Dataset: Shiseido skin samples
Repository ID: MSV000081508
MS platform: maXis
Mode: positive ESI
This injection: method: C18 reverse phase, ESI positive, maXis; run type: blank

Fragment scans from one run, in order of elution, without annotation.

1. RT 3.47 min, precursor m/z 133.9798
over 70%:
133.977
30 to 70%:
97.958
10 to 30%:
125.990 / 114.963 / 124.970 / 97.995
up to 10%:
91.938

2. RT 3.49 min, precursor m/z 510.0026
over 70%:
507.502 / 498.491
30 to 70%:
442.485
10 to 30%:
464.816 / 480.491 / 226.897 / 374.281 / 479.807 / 498.995 / 414.871 / 446.825 / 453.488 / 373.893 / 458.804 / 499.127 / 321.974 / 322.894 / 506.812

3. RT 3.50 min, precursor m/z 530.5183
over 70%:
498.493
30 to 70%:
507.494 / 471.799
10 to 30%:
520.545 / 429.340 / 460.146 / 493.821 / 405.438 / 304.829 / 438.346 / 480.394 / 323.375 / 469.138 / 319.938 / 388.821 / 280.939 / 486.797 / 498.993

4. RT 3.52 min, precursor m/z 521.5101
over 70%:
498.493 / 507.501
10 to 30%:
396.863 / 395.479 / 519.510 / 461.800 / 283.898 / 451.939 / 507.555 / 349.898 / 465.808 / 480.497 / 499.497 / 508.486 / 433.951 / 452.987 / 502.291 / 366.803

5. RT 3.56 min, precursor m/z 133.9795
over 70%:
124.972
30 to 70%:
133.981
10 to 30%:
113.964 / 88.954

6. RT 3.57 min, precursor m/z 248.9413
over 70%:
248.944 / 171.915 / 238.919
30 to 70%:
222.947 / 144.003 / 227.970 / 156.920 / 241.951 / 230.935 / 191.095 / 212.947 / 212.914 / 245.119
10 to 30%:
182.936 / 232.839 / 240.952 / 169.126 / 245.186

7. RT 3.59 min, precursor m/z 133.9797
over 70%:
133.979 / 124.974
30 to 70%:
106.949
10 to 30%:
98.972

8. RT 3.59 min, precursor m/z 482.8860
over 70%:
428.852 / 464.871 / 446.860 / 374.825
30 to 70%:
283.900 / 482.884 / 280.944 / 422.179 / 392.828 / 226.891 / 395.839 / 424.787 / 117.091 / 444.831
10 to 30%:
166.942 / 466.866 / 402.828 / 440.789

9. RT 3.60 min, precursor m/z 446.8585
over 70%:
271.924
30 to 70%:
429.844 / 410.843 / 308.852 / 392.822 / 406.874 / 435.905 / 262.918 / 244.901 / 218.887 / 272.925 / 273.914 / 359.007 / 325.805 / 398.863 / 404.860 / 253.912 / 344.812

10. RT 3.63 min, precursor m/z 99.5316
over 70%:
88.022
30 to 70%:
97.029 / 79.016
10 to 30%:
97.009

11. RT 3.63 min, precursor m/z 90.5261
over 70%:
88.025
30 to 70%:
79.017
10 to 30%:
82.447

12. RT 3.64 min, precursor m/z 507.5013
over 70%:
507.500
10 to 30%:
498.496 / 446.812 / 488.798
up to 10%:
419.375 / 457.877 / 239.096 / 421.509 / 458.848 / 493.860 / 494.902 / 322.887 / 438.779 / 410.864 / 321.928 / 329.852 / 459.867 / 165.942

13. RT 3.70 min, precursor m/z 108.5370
over 70%:
79.017
30 to 70%:
95.089 / 97.029 / 96.009
10 to 30%:
89.960

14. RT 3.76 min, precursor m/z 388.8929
over 70%:
388.895 / 370.887
30 to 70%:
350.883 / 352.869 / 334.853 / 314.853 / 290.897 / 301.920 / 256.889 / 316.853
10 to 30%:
338.894 / 368.882 / 292.905 / 265.843 / 285.897 / 372.889 / 336.826 / 361.197

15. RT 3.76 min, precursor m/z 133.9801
over 70%:
124.975 / 133.980
10 to 30%:
98.961 / 116.987 / 106.966

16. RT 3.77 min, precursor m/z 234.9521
over 70%:
234.948
10 to 30%:
211.957 / 185.132 / 216.942 / 198.940 / 200.945 / 182.007 / 202.949 / 178.934
up to 10%:
219.105 / 218.032 / 233.078 / 191.051

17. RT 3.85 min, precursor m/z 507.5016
over 70%:
507.494
10 to 30%:
454.934 / 458.486 / 188.962 / 368.803 / 448.849 / 485.837 / 327.273 / 410.850 / 498.510 / 403.467 / 399.859 / 427.345 / 471.140 / 398.164 / 487.878 / 314.878 / 335.836

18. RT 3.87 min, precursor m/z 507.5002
over 70%:
507.499
30 to 70%:
498.490
10 to 30%:
321.926 / 380.383 / 491.547 / 479.838 / 319.923 / 376.812 / 312.876 / 361.368 / 342.884 / 412.807 / 469.827
up to 10%:
450.814 / 505.529 / 271.010 / 357.891 / 484.782

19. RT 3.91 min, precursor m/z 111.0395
over 70%:
88.023
30 to 70%:
97.029
10 to 30%:
79.016
up to 10%:
96.108 / 100.034 / 79.036 / 82.021 / 109.038 / 91.028 / 74.977 / 99.011

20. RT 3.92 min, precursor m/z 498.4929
over 70%:
383.862 / 498.486 / 404.831 / 464.452 / 454.544 / 424.199 / 490.503 / 348.881 / 238.951 / 420.166 / 150.964 / 433.953 / 431.791 / 410.793
30 to 70%:
295.860 / 342.826 / 441.863 / 95.012

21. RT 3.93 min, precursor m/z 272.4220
over 70%:
252.957
30 to 70%:
216.948 / 193.943 / 194.909
10 to 30%:
234.955 / 232.940 / 226.916 / 243.900 / 236.868 / 233.920 / 243.013 / 235.958 / 183.900 / 220.910 / 253.914 / 204.097 / 270.909 / 185.907

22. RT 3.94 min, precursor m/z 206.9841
over 70%:
167.038 / 170.962
30 to 70%:
105.036 / 176.048 / 188.973 / 163.150

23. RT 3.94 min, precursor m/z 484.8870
over 70%:
464.871
30 to 70%:
392.826 / 446.868 / 283.894 / 310.909 / 333.860 / 276.901 / 428.856 / 456.810
10 to 30%:
441.454 / 397.003 / 408.878 / 482.884 / 188.909 / 386.902 / 482.991 / 412.835 / 375.821

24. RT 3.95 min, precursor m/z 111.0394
over 70%:
79.020 / 88.023
30 to 70%:
97.030 / 74.976 / 87.005 / 107.020 / 96.009 / 92.940
10 to 30%:
92.987 / 101.031
up to 10%:
99.968

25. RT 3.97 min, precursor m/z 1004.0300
over 70%:
943.987
10 to 30%:
945.004 / 84.912 / 842.502 / 903.606 / 696.034 / 874.573 / 944.569 / 131.084 / 924.752 / 744.208 / 802.211 / 944.108
up to 10%:
945.968 / 1002.429 / 686.472 / 944.079 / 735.683

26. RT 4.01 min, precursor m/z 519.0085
over 70%:
507.498
30 to 70%:
498.497 / 499.001 / 329.980 / 451.488
10 to 30%:
500.141 / 519.006 / 397.859 / 433.953 / 508.809 / 516.968 / 507.613 / 510.013 / 307.878 / 448.849 / 500.487 / 377.293 / 212.918

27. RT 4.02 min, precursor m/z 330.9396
over 70%:
258.893 / 276.897
30 to 70%:
312.928 / 294.914 / 231.926 / 290.898 / 205.874 / 192.986 / 329.113 / 299.892 / 258.856 / 328.928 / 258.948 / 277.910 / 312.879 / 329.158 / 318.888 / 329.207

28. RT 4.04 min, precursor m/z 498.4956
over 70%:
442.487 / 399.303 / 448.457
30 to 70%:
242.938 / 460.862 / 246.932 / 250.918 / 484.138 / 335.356 / 433.220 / 480.835 / 446.310 / 383.836 / 478.245 / 446.845 / 358.849 / 453.013 / 219.143

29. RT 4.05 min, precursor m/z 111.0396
over 70%:
97.029 / 88.024
10 to 30%:
79.019 / 100.033 / 96.011 / 89.022 / 99.013 / 91.030
up to 10%:
87.005 / 90.063 / 83.042 / 109.043

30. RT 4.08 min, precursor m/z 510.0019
over 70%:
507.493 / 498.494
30 to 70%:
507.996
10 to 30%:
395.485 / 458.461 / 423.137 / 451.492 / 339.984 / 238.954 / 314.819 / 170.996 / 229.924 / 319.948 / 335.179 / 395.999 / 368.787 / 329.998 / 489.012

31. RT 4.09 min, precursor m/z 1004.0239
over 70%:
943.999
10 to 30%:
796.461 / 181.081 / 951.277 / 789.790 / 960.065
up to 10%:
187.003 / 345.831 / 902.018 / 852.594 / 395.241 / 945.186 / 365.227 / 745.370 / 84.912 / 734.294 / 233.126 / 539.767

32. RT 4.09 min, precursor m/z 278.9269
over 70%:
269.919
30 to 70%:
230.937 / 276.941 / 251.900
10 to 30%:
221.925 / 100.993 / 258.938 / 251.075 / 261.897 / 166.928 / 185.902 / 215.887 / 268.966 / 244.969 / 260.951 / 260.906 / 236.930 / 196.916

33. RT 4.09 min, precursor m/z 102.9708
over 70%:
84.958
10 to 30%:
90.528 / 86.495 / 88.021

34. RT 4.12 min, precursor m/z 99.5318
over 70%:
88.023
30 to 70%:
79.018 / 97.029
up to 10%:
80.992

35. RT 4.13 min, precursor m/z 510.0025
over 70%:
507.503
30 to 70%:
498.491 / 508.002
10 to 30%:
498.998 / 471.835 / 490.834 / 348.822 / 433.939 / 435.772 / 463.805 / 489.503 / 498.420 / 470.800 / 403.329 / 339.972 / 445.330
up to 10%:
359.866 / 459.950

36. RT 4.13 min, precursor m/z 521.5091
over 70%:
507.493
30 to 70%:
508.007 / 517.001
10 to 30%:
516.490 / 499.002 / 480.986 / 386.992 / 454.867 / 342.922 / 519.307 / 466.145 / 456.770 / 404.823 / 494.559 / 259.952 / 262.909 / 350.905 / 352.321

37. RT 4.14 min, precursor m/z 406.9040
over 70%:
359.882
30 to 70%:
332.867 / 368.888 / 388.847 / 388.890 / 352.869 / 242.941 / 266.871 / 386.877 / 360.384 / 388.933
10 to 30%:
341.005 / 319.871 / 243.064 / 314.855 / 260.914 / 214.918 / 350.868

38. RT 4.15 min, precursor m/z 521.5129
over 70%:
507.503
30 to 70%:
498.493 / 508.003
10 to 30%:
498.985 / 502.839 / 292.867 / 194.130 / 274.891 / 480.493 / 465.829 / 425.849 / 395.485 / 404.486 / 488.817 / 256.968 / 233.876 / 442.839 / 403.855

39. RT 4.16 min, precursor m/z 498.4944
over 70%:
498.491
30 to 70%:
95.012 / 421.404 / 348.291 / 341.950 / 451.998 / 490.008 / 437.812 / 475.898 / 475.142 / 441.157 / 226.927 / 370.875 / 404.489 / 495.193 / 433.941 / 340.779 / 250.912

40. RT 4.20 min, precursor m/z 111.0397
over 70%:
88.022 / 91.028
30 to 70%:
99.011 / 97.027 / 87.004 / 90.020
10 to 30%:
74.977 / 79.018 / 92.981

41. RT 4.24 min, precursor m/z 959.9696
over 70%:
959.971
10 to 30%:
576.655
up to 10%:
99.080 / 700.066 / 813.253 / 731.694 / 657.617 / 957.189 / 408.117 / 372.996 / 249.132 / 844.655 / 951.654 / 801.095 / 667.706 / 577.661

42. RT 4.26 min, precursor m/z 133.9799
over 70%:
133.979
10 to 30%:
125.987

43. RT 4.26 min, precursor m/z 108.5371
over 70%:
90.950 / 95.015 / 79.019 / 97.027 / 96.011 / 87.005 / 89.963
10 to 30%:
99.947

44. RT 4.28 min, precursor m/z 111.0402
over 70%:
90.526 / 98.514 / 99.532
30 to 70%:
108.537 / 88.025
10 to 30%:
100.031 / 81.520

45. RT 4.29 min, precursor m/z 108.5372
over 70%:
88.021 / 97.029 / 98.984
30 to 70%:
105.017

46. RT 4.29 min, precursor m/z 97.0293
over 70%:
78.997

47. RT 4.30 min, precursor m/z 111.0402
over 70%:
88.023
30 to 70%:
102.032 / 79.020 / 100.032
10 to 30%:
97.029 / 109.036 / 87.002 / 96.011 / 99.007
up to 10%:
103.998

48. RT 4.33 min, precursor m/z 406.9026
over 70%:
232.943 / 359.885 / 388.885 / 333.854 / 368.872 / 329.892 / 206.917 / 352.174
30 to 70%:
265.848 / 378.393 / 310.911 / 334.873 / 370.870 / 257.853 / 206.884 / 242.936 / 398.859 / 330.855

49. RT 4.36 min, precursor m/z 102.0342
over 70%:
84.958 / 88.022 / 97.029
30 to 70%:
79.019
10 to 30%:
100.034 / 88.125 / 88.080
up to 10%:
98.024

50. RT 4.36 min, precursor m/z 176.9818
over 70%:
176.981
30 to 70%:
158.966
10 to 30%:
157.962 / 154.980 / 87.061 / 161.050 / 158.992

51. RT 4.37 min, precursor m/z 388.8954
over 70%:
370.878 / 388.898
30 to 70%:
372.882 / 368.875 / 369.371 / 299.901 / 292.905 / 291.893
10 to 30%:
334.856 / 359.861 / 312.907 / 350.880 / 263.876 / 369.881 / 353.872 / 293.896 / 248.882 / 352.869

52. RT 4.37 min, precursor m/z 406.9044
over 70%:
388.896 / 370.887
30 to 70%:
205.920 / 223.936 / 241.943 / 288.849 / 312.871 / 368.882 / 215.934 / 313.175 / 304.827 / 341.887 / 340.352 / 288.887 / 308.873 / 369.929 / 232.937 / 379.883

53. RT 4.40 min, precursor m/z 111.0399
over 70%:
88.023
10 to 30%:
87.005 / 99.014 / 97.029 / 82.023 / 77.999
up to 10%:
109.043 / 91.029 / 99.859

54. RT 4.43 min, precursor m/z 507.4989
over 70%:
507.505
10 to 30%:
505.328 / 498.486 / 217.896 / 498.998 / 434.834 / 408.859 / 347.330 / 477.545 / 263.887 / 344.880 / 324.876 / 464.878 / 434.776 / 332.843 / 449.347 / 213.923 / 498.525

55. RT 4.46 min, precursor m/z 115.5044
over 70%:
96.996 / 90.947
30 to 70%:
106.887
10 to 30%:
106.984

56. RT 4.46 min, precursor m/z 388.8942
over 70%:
370.888 / 388.894
30 to 70%:
314.856 / 334.858 / 352.875 / 256.883 / 274.898 / 310.913 / 368.871 / 330.877 / 316.850 / 368.826 / 354.895 / 245.866 / 328.921
10 to 30%:
312.320 / 261.001 / 376.281

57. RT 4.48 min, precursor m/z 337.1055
over 70%:
337.109
10 to 30%:
329.893 / 193.924 / 292.923 / 302.891 / 234.867 / 293.870 / 305.879 / 309.874 / 299.896 / 291.049 / 253.878
up to 10%:
255.894 / 300.883 / 291.858 / 320.894 / 306.169 / 310.913

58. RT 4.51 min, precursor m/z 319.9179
over 70%:
223.925
30 to 70%:
232.930 / 307.942 / 221.925 / 262.920 / 299.874 / 276.920 / 205.919 / 241.934 / 277.914 / 266.145 / 137.087 / 299.901 / 311.995 / 230.925
10 to 30%:
278.919 / 300.929 / 272.883

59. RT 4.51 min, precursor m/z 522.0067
over 70%:
507.504
30 to 70%:
508.004 / 498.496
10 to 30%:
232.932 / 256.875 / 510.009 / 365.827 / 498.869 / 516.489 / 490.146 / 431.961 / 447.782 / 430.766 / 323.373 / 339.948 / 442.477 / 168.983 / 436.816

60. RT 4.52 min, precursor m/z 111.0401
over 70%:
88.022 / 87.005 / 100.025 / 97.026 / 79.016
30 to 70%:
99.015 / 109.029 / 107.080

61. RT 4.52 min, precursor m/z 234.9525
over 70%:
234.953
30 to 70%:
216.943 / 184.942 / 215.953 / 177.915 / 116.988 / 122.981 / 207.061 / 162.923
10 to 30%:
222.945 / 233.081
up to 10%:
217.026

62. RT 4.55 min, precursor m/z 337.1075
over 70%:
337.106
10 to 30%:
326.923 / 321.397 / 329.885 / 306.902 / 245.903
up to 10%:
235.068 / 298.892 / 318.909 / 291.862 / 310.925 / 157.086 / 284.879 / 316.927 / 264.855 / 335.143 / 300.902 / 274.893

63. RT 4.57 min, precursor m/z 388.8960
over 70%:
388.896
30 to 70%:
370.892 / 332.870 / 386.905 / 256.885
10 to 30%:
350.868 / 334.858 / 292.902 / 368.880 / 316.872 / 348.871 / 300.901 / 238.873 / 280.926 / 328.907 / 370.936 / 310.919 / 356.874

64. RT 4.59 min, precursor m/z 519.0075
over 70%:
507.498 / 498.492
10 to 30%:
170.977 / 500.496 / 279.351 / 256.874 / 486.818 / 498.985 / 246.871 / 112.993 / 492.799 / 501.863 / 411.895 / 507.581 / 383.837 / 320.964 / 406.781 / 498.581

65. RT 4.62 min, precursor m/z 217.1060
over 70%:
217.104
10 to 30%:
198.958 / 188.971 / 215.023 / 175.037
up to 10%:
185.054

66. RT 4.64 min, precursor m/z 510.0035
over 70%:
498.491 / 507.495
30 to 70%:
507.997
10 to 30%:
451.494 / 499.000 / 480.469 / 507.651 / 172.980 / 433.954 / 506.828 / 95.008 / 507.872 / 250.154 / 430.142 / 182.031 / 346.878 / 375.041 / 492.828

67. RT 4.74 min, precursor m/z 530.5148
over 70%:
507.495
30 to 70%:
506.814 / 439.106 / 226.890
10 to 30%:
485.898 / 510.617 / 219.191 / 506.955 / 444.181 / 375.337 / 511.476 / 468.428 / 405.998 / 498.502 / 350.876 / 374.809 / 428.330 / 464.812

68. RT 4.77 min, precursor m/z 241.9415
over 70%:
230.926
30 to 70%:
239.939 / 185.901
10 to 30%:
241.940 / 229.936 / 224.103 / 198.903 / 223.226
up to 10%:
213.791

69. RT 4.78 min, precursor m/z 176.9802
over 70%:
176.982
10 to 30%:
125.002 / 158.969 / 149.026 / 175.023 / 143.984 / 124.974
up to 10%:
158.003 / 150.113 / 134.154 / 159.956 / 134.953

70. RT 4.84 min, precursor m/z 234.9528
over 70%:
234.950
10 to 30%:
216.937 / 231.926 / 154.958 / 210.924 / 225.063 / 217.942

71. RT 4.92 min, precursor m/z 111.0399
over 70%:
97.027 / 88.024
30 to 70%:
79.020 / 100.036
10 to 30%:
108.017 / 99.003 / 87.005 / 98.940

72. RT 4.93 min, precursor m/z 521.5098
over 70%:
507.501
10 to 30%:
508.010 / 498.487 / 229.919 / 486.854 / 507.057 / 516.497 / 168.980 / 345.792 / 480.323 / 321.928 / 247.936 / 362.909 / 383.867
up to 10%:
510.997 / 480.495 / 349.906 / 379.974

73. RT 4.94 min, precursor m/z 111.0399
over 70%:
88.023 / 97.029
30 to 70%:
79.018
10 to 30%:
99.017
up to 10%:
96.010 / 82.022 / 100.030 / 87.009 / 74.976 / 98.978 / 88.974 / 78.058 / 101.060 / 100.114 / 89.018 / 109.030

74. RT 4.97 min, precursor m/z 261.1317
over 70%:
261.132
10 to 30%:
193.943 / 193.904
up to 10%:
192.939 / 194.915 / 173.832
